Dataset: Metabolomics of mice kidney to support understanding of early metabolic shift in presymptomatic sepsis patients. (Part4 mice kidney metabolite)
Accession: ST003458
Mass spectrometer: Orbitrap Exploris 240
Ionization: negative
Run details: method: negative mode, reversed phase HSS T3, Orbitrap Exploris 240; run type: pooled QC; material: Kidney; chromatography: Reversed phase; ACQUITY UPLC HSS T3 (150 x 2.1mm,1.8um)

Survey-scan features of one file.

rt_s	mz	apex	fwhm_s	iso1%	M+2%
126	464.942	1.5e5	4	21	-
126	233.947	1.4e5	9	-	-
126	87.009	1.4e5	4	-	-
126	201.038	1.4e5	3	-	-
126	332.900	1.3e5	5	11	30
126	71.014	1.0e5	4	-	-
126	242.979	1.0e5	4	-	-
126	376.926	1.0e5	4	-	-
126	375.918	8.5e4	4	-	-
126	410.887	7.8e4	5	36	24
126	240.984	7.0e4	4	-	-
126	390.906	6.8e4	4	23	-
126	267.944	6.5e4	8	-	-
126	228.937	6.5e4	4	-	-
126	263.009	5.7e4	3	-	-
127	155.952	4.5e5	4	-	-
127	199.978	2.7e5	4	-	-
127	241.974	2.6e5	4	-	-
127	116.929	2.5e5	18	-	-
127	225.957	2.0e5	4	-	-
127	229.972	1.8e5	6	-	-
127	99.926	1.5e5	5	-	-
127	245.966	1.3e5	4	-	-
127	174.962	9.8e4	4	-	-
128	535.829	6.1e4	6	44	-
128	346.880	2.6e5	6	15	-
128	178.920	2.5e5	6	-	-
128	392.885	9.5e4	6	21	-
128	377.897	9.3e4	6	-	-
128	180.917	8.3e4	6	-	-
128	186.923	6.2e4	6	-	-
129	210.044	2.4e5	4	-	-
129	334.880	6.4e4	6	-	-
130	132.868	3.4e5	9	-	-
130	134.865	2.5e5	7	-	-
130	223.918	1.6e5	7	-	-
130	136.863	9.5e4	9	-	-
130	262.909	8.6e4	10	-	-
130	260.909	6.4e4	6	-	-
130	259.910	6.2e4	7	-	-
130	256.911	5.8e4	9	-	-
130	225.915	5.7e4	10	-	-
130	244.130	3.2e5	4	10	-
130	213.889	3.1e5	12	-	-
130	215.886	2.0e5	12	-	-
130	169.899	9.0e4	7	-	-
130	179.928	6.9e4	11	-	-
130	228.099	6.6e4	4	-	-
131	379.877	5.7e4	7	-	-
132	352.013	1.1e5	4	16	31
132	173.093	8.2e4	4	-	-
133	341.984	2.0e5	5	11	59
133	362.042	7.4e4	5	-	-
134	100.934	3.4e5	5	-	-
134	257.819	9.0e4	10	-	-
134	255.822	8.8e4	10	-	-
135	201.957	3.3e5	2	-	-
135	116.929	2.5e5	8	-	-
135	173.963	2.0e5	3	-	-
135	157.968	1.8e5	2	-	-
135	99.926	8.9e4	4	-	-
135	101.934	8.0e4	3	-	-
135	115.921	6.0e4	3	-	-
137	209.834	1.6e5	8	-	-
137	293.885	8.8e4	8	-	-
138	205.840	4.4e5	8	2	2
138	163.847	1.8e5	8	-	-
138	161.850	1.8e5	8	-	-
138	238.875	1.0e5	8	-	-
138	265.890	7.8e4	8	-	-
138	165.844	7.5e4	8	-	-
138	213.873	7.2e4	8	-	-
138	275.919	6.9e4	7	-	-
138	143.884	6.8e4	8	-	-
138	228.846	6.4e4	8	-	-
139	116.929	3.1e5	5	-	-
139	201.957	2.2e5	3	-	-
139	144.923	1.9e5	8	10	-
139	157.968	1.5e5	3	-	-
139	119.908	1.0e5	3	-	-
139	134.895	6.1e4	3	-	-
140	348.859	2.2e5	15	-	-
140	237.055	1.2e5	4	-	-
140	274.859	8.3e4	12	21	-
141	451.905	4.6e5	3	24	9
141	282.937	3.6e5	4	-	-
141	272.909	3.4e5	4	-	-
141	293.975	3.0e5	4	8	9
141	352.022	2.9e5	3	-	-
141	510.005	2.9e5	3	13	-
141	248.976	2.9e5	3	-	-
141	385.983	2.4e5	3	-	-
141	304.869	2.4e5	7	14	-
141	360.953	2.2e5	4	15	-
141	233.953	2.1e5	3	-	-
141	336.992	2.1e5	3	-	-
141	274.906	2.1e5	4	-	-
141	326.964	1.8e5	4	-	-
141	301.982	1.8e5	3	19	-
141	463.999	1.7e5	3	-	-
